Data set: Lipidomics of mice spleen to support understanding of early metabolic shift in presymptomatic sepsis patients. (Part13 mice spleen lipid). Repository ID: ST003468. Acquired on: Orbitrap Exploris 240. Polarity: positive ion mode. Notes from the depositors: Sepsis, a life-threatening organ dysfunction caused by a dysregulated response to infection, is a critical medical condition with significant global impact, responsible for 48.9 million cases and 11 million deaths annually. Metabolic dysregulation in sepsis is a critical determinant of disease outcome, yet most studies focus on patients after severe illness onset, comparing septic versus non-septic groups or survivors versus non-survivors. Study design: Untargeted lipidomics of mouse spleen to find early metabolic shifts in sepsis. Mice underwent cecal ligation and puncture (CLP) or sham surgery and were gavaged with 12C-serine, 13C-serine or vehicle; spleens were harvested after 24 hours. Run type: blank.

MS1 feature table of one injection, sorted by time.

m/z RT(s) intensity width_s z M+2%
745.548 380 6.3e4 25 - -
755.557 380 1.1e5 9 - -
753.058 380 6.9e4 31 - -
787.074 381 4.8e4 3 - -
714.215 382 9.8e4 6 1 48
804.086 384 4.9e4 23 - -
762.725 385 5.2e4 27 - -
762.563 386 7.1e4 29 - -
777.332 387 7.7e4 3 - -
728.535 387 5.6e4 19 - -
787.075 388 6.1e4 10 - -
721.533 388 4.7e4 5 - -
1011.084 388 6.8e4 30 - -
779.570 390 5.7e4 25 - -
721.203 390 4.7e4 12 - -
770.231 390 6.3e4 6 - -
763.071 390 6.1e4 25 - -
786.908 390 5.7e4 21 - -
1030.097 390 4.9e4 7 - -
796.748 391 5.0e4 7 - -
777.580 392 9.3e4 11 - -
840.125 392 5.2e4 55 - -
1030.766 393 5.5e4 24 - -
779.403 393 5.2e4 9 - -
780.509 394 7.3e4 7 1 -
764.542 394 1.5e5 7 1 -
473.377 394 5.1e4 9 - -
580.192 395 8.8e4 9 1 32
376.395 396 1.1e5 4 1 -
758.582 396 5.7e4 7 - -
745.714 396 5.5e4 11 - -
772.567 396 5.1e4 6 - -
902.656 396 4.8e4 5 - -
777.079 396 4.8e4 17 - -
748.051 397 5.2e4 22 - -
779.737 397 5.1e4 22 - -
978.761 398 4.9e4 49 1 -
1030.431 399 6.9e4 24 - -
755.388 399 5.0e4 6 - -
798.264 399 4.7e4 50 - -
813.592 400 4.7e4 17 - -
772.399 401 5.2e4 19 - -
379.014 402 1.2e5 5 - -
796.582 403 5.2e4 29 - -
491.811 404 4.6e4 14 - -
796.748 404 4.8e4 17 - -
765.061 405 5.2e4 5 - -
789.244 408 5.6e4 25 - -
789.577 412 7.0e4 30 - -
791.842 412 6.7e4 12 - -
806.255 412 4.9e4 23 - -
1050.113 413 5.2e4 13 - -
764.894 414 5.2e4 14 - -
792.092 414 6.2e4 40 - -
789.077 414 5.1e4 21 - -
733.546 415 5.3e4 28 - -
740.551 417 6.2e4 37 - -
687.507 417 4.9e4 15 - -
781.906 418 5.8e4 19 - -
781.740 418 4.6e4 14 - -
791.588 419 7.8e4 31 - -
757.723 419 6.8e4 5 2 -
755.219 419 5.0e4 7 - -
823.602 420 6.5e4 9 1 -
822.599 420 5.2e4 10 - -
757.556 420 9.6e4 6 - -
806.100 420 7.2e4 8 - -
737.641 421 1.6e5 8 - -
760.628 421 1.5e5 8 1 -
774.734 421 5.4e4 7 - -
379.014 423 5.6e4 7 - -
716.520 424 5.3e4 18 - -
520.486 424 4.9e4 74 - -
782.078 424 5.9e4 33 - -
815.761 425 5.0e4 11 - -
799.252 425 4.8e4 16 - -
774.401 425 4.7e4 13 2 -
662.232 426 7.7e4 7 1 -
806.601 427 6.7e4 19 - -
750.386 428 5.1e4 17 - -
791.913 429 6.4e4 22 - -
808.591 429 5.5e4 20 - -
408.851 429 5.0e4 131 - -
1069.460 429 4.8e4 27 - -
815.928 429 4.6e4 14 - -
767.230 430 5.0e4 11 3 -
798.918 431 5.6e4 20 - -
750.552 431 4.7e4 26 - -
1069.126 431 6.1e4 23 - -
791.746 432 6.0e4 9 - -
806.854 432 5.0e4 20 - -
767.063 433 5.8e4 24 - -
760.199 433 1.2e5 7 1 61
774.564 433 7.2e4 33 2 -
764.894 433 4.8e4 13 - -
806.352 434 6.8e4 7 - -
733.207 434 4.9e4 7 - -
784.241 435 4.6e4 24 3 -
767.396 435 5.7e4 19 - -
731.536 438 6.6e4 11 - -
820.863 444 6.7e4 7 - -
759.897 445 6.3e4 28 - -
821.114 445 5.5e4 30 - -
718.529 446 6.0e4 13 - -
801.253 449 7.8e4 5 - -
816.263 451 5.3e4 7 1 104
767.562 452 4.9e4 6 - -
786.576 454 5.5e4 8 - -
835.622 457 6.9e4 25 - -
835.373 457 6.0e4 24 2 -
752.561 458 6.2e4 25 - -
810.926 459 4.7e4 20 - -
789.235 459 4.6e4 18 - -
788.232 460 5.6e4 12 - -
758.570 461 6.9e4 9 - -
769.732 463 4.9e4 22 - -
777.072 465 6.4e4 8 - -
820.602 469 6.1e4 17 - -
583.577 475 5.0e4 7 - -
850.385 475 4.9e4 13 - -
640.588 475 9.1e4 16 1 -
849.883 479 7.1e4 3 - -
714.527 483 4.8e4 11 - -
952.301 483 1.7e5 6 1 69
980.333 483 8.5e4 9 1 -
549.416 483 6.7e4 26 - -
721.207 483 6.5e4 6 - -
798.921 483 5.2e4 6 - -
762.395 484 5.7e4 9 - -
486.867 484 4.8e4 21 - -
817.609 484 4.8e4 16 - -
982.332 485 7.2e4 7 1 -
779.576 485 7.0e4 6 - -
682.179 485 6.4e4 10 - -
603.452 485 4.8e4 7 - -
720.536 486 7.4e4 13 - -
579.863 486 5.6e4 13 - -
665.499 486 5.6e4 7 2 -
758.222 486 5.3e4 5 - -
366.866 487 6.8e4 28 - -
701.526 487 6.6e4 14 - -
636.479 487 5.6e4 15 - -
691.505 487 5.4e4 11 - -
796.582 487 9.8e4 7 - -
749.548 487 9.4e4 7 - -
637.469 487 7.2e4 13 - -
739.887 487 6.9e4 14 - -
540.410 487 5.6e4 8 - -
653.907 487 5.3e4 16 - -
731.535 487 5.1e4 13 - -
771.735 487 4.8e4 5 - -
1007.725 487 4.7e4 14 - -
869.146 487 4.7e4 10 - -
379.014 488 1.6e5 3 - -
513.843 488 1.4e5 7 - -
743.547 488 9.9e4 2 - -
469.295 488 7.7e4 17 - -
447.282 488 7.7e4 12 - -
631.392 488 7.1e4 15 - -
703.506 488 5.9e4 6 - -
745.456 488 5.3e4 21 - -
499.816 488 5.1e4 36 - -
471.372 488 5.1e4 4 - -
661.411 488 5.0e4 4 - -
777.602 488 1.1e5 9 - -
723.540 488 8.2e4 7 - -
694.521 488 7.1e4 16 - -
806.590 488 6.7e4 7 - -
391.342 488 5.4e4 10 - -
294.878 488 5.0e4 39 - -
224.956 488 4.8e4 34 - -
529.414 488 4.8e4 29 - -
843.583 489 8.4e4 9 - -
1040.631 489 6.1e4 10 - -
568.348 489 5.8e4 20 - -
833.556 489 5.4e4 5 - -
573.859 489 5.1e4 9 - -
837.566 490 2.1e5 10 - -
396.284 490 9.4e4 9 2 -
557.348 490 9.0e4 18 - -
810.601 490 8.2e4 15 2 -
453.343 490 8.2e4 9 - -
543.842 490 8.1e4 11 2 -
615.455 490 7.9e4 6 2 -
992.740 490 6.9e4 10 - -
797.929 490 6.4e4 9 3 -
868.644 490 6.2e4 7 - -
307.950 490 5.7e4 16 - -
601.472 490 5.1e4 27 - -
803.754 490 8.1e4 12 - -
789.577 490 7.9e4 16 - -
827.536 490 6.1e4 5 - -
774.900 490 5.5e4 8 - -
985.234 490 4.9e4 18 - -
276.199 490 4.9e4 4 - -
856.305 490 4.9e4 12 - -
719.538 490 4.6e4 9 - -
905.553 491 1.0e5 9 1 -
779.244 491 6.5e4 5 - -
817.609 491 6.5e4 7 - -
